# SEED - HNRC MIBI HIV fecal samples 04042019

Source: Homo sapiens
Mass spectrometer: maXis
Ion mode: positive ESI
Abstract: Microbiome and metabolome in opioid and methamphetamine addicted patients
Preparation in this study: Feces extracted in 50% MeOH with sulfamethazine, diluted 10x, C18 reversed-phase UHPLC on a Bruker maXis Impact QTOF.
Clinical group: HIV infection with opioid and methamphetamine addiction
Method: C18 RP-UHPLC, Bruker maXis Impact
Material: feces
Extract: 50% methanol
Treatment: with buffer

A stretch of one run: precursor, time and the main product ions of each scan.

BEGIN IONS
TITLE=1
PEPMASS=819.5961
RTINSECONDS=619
162.9088 1
283.2655 1
284.2680 1
651.4965 1
652.5126 1
677.5182 1
678.5208 1
699.4965 2
700.4999 1
701.4999 1
758.5272 4
759.5464 1
760.5400 1
816.6062 1
817.0696 1
817.4814 1
817.5754 1
817.6182 1
819.5963 100
END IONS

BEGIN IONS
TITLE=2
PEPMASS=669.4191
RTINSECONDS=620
161.1355 1
189.1647 1
201.1643 1
238.1445 1
339.2719 1
362.2379 1
382.3521 2
414.3004 3
415.3037 1
629.3713 1
665.6052 1
666.6188 14
667.4203 1
667.4907 5
667.6190 9
669.4182 100
END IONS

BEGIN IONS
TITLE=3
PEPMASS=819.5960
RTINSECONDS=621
283.2618 1
284.2646 1
309.2790 1
419.2516 1
651.4958 1
677.5049 2
678.5124 2
679.5200 1
699.4942 5
700.4922 3
701.5129 1
757.4583 1
758.4547 1
758.5269 3
759.4562 1
759.5336 2
815.5990 1
816.4112 1
816.4899 1
816.5573 1
816.6139 2
817.0822 1
817.4194 1
817.5576 1
817.6339 1
819.5951 100
END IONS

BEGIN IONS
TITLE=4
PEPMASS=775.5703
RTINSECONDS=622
283.2655 1
284.2676 1
772.5397 2
773.0383 2
773.5402 1
774.0432 1
775.5698 100
END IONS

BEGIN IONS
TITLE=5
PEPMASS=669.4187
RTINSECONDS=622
147.1156 1
321.2579 1
382.3451 1
414.3035 2
415.3067 1
419.2618 1
612.4637 2
613.4641 1
665.5978 1
666.5535 1
666.6187 13
667.4788 2
667.5406 1
667.6177 7
669.4197 100
END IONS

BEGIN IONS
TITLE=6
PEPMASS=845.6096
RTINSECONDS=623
309.2797 2
310.2772 1
311.2861 1
669.4285 1
675.4915 1
677.5121 15
678.5145 8
679.5239 3
680.5334 1
757.4180 1
757.4603 1
841.6504 1
842.4316 1
842.6523 1
842.9239 1
845.6104 100
END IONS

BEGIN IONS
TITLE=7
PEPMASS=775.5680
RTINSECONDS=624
233.1918 1
283.2656 1
284.2693 1
299.0664 1
309.2777 1
355.0738 1
359.0323 1
772.0399 1
772.5414 5
773.0413 4
773.4608 1
773.5398 3
774.0436 2
775.5689 100
END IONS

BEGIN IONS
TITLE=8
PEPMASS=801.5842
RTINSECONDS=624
309.2756 1
310.2828 1
419.2538 1
523.3289 1
740.5229 1
801.5854 100
END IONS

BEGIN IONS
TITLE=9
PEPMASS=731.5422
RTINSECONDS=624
419.2542 2
420.2563 1
675.4943 1
699.4940 3
700.4943 1
731.5430 100
END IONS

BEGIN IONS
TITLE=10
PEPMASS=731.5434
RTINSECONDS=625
283.2642 1
284.2682 1
419.2511 2
675.4915 1
699.4938 2
700.4995 1
731.5433 100
END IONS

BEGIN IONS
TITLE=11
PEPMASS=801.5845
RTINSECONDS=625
309.2775 1
310.2820 1
419.2597 1
521.3097 1
677.5082 1
703.5242 1
733.4542 1
740.5202 1
746.5359 1
798.5227 1
798.6254 1
801.5836 100
END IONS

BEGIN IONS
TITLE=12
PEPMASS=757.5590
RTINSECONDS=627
310.2823 1
419.2556 3
420.2589 1
490.3363 1
699.4946 2
700.4972 1
701.5128 1
757.5593 100
END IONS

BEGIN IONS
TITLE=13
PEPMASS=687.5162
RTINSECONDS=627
629.4500 1
684.5317 1
685.3911 1
685.4340 1
687.5167 100
END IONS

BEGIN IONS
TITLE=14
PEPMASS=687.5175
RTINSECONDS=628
685.3966 1
687.5179 100
END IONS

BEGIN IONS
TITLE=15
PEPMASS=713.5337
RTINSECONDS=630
309.2609 1
337.2571 1
355.2643 1
419.2539 2
430.3018 1
673.4824 3
674.4819 3
675.4868 2
711.4390 1
713.5328 100
END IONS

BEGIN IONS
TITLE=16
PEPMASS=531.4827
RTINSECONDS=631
89.0621 8
133.0910 5
233.1914 8
529.4108 5
531.4877 100
END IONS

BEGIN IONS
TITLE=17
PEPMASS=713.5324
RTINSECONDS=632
309.2568 2
337.2463 1
355.2628 1
419.2543 1
430.2987 1
673.4840 1
674.4861 1
675.4919 2
676.4998 1
713.5322 100
END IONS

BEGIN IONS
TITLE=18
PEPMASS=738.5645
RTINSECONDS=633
80.9490 9
82.9488 7
297.2802 9
419.2544 29
436.2842 23
474.3439 5
677.5121 9
678.5167 5
679.5358 11
699.4912 84
700.4977 35
701.5069 44
702.5181 19
703.5226 5
720.5548 15
721.5598 10
735.4498 5
736.5446 38
738.5610 100
END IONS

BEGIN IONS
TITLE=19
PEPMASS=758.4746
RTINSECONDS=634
476.2790 3
687.4841 4
697.5391 5
698.5532 4
699.4946 29
700.4963 12
701.5085 18
702.5049 8
719.5114 8
720.5134 5
721.5140 4
755.5404 3
756.5128 4
758.4738 100
END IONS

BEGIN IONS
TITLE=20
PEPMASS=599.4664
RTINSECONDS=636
226.9500 1
323.2523 2
487.3442 1
597.3500 3
597.4886 1
599.4657 100
END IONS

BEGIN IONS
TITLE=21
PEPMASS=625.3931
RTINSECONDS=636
331.9546 2
393.9723 3
455.9885 2
475.9928 3
477.9898 6
540.0065 11
558.0184 4
622.0287 100
623.0319 25
623.4985 3
625.3917 62
END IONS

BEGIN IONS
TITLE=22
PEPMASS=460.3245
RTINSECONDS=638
90.9773 1
194.0278 16
195.0329 6
196.0399 2
457.3393 1
458.3412 2
460.3249 100
END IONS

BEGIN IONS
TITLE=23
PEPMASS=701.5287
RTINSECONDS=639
226.9549 5
281.0523 7
355.0710 14
356.0780 7
360.0281 5
414.3017 12
416.3211 7
417.2339 6
419.2513 9
699.4995 10
701.5275 100
END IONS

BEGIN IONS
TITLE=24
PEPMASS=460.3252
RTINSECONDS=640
194.0287 23
195.0347 7
196.0268 3
225.0384 2
405.2591 3
460.3271 100
END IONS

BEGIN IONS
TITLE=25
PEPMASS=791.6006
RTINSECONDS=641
131.0705 2
187.0366 3
537.3370 3
713.4454 4
779.5980 2
788.5919 2
789.5991 2
791.6024 100
END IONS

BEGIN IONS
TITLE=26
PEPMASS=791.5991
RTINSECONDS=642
187.0388 6
226.9529 5
625.3875 5
721.5709 3
788.6013 4
789.5228 6
789.6046 4
791.6033 100
END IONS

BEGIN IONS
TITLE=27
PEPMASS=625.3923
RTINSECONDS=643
331.9543 2
393.9689 4
415.9746 2
455.9900 3
475.9989 3
477.9898 5
540.0050 12
541.0077 3
558.0161 4
622.0288 100
623.0325 26
625.3923 89
END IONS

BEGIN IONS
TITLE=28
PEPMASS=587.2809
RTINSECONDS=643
129.0696 4
158.9773 13
160.9743 7
275.0398 9
277.0374 6
311.2524 100
312.2559 19
313.2491 5
585.2814 8
587.2809 4
END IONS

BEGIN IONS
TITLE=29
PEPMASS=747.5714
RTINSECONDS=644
218.9240 1
463.3544 2
493.3164 2
669.4148 3
701.5107 4
702.5044 2
745.5717 3
745.6077 5
747.5749 100
END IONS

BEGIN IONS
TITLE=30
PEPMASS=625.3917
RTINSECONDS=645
393.9693 3
415.9712 2
455.9888 2
475.9940 3
477.9911 5
540.0078 11
541.0084 3
558.0165 4
622.0292 100
623.0319 28
625.3924 74
END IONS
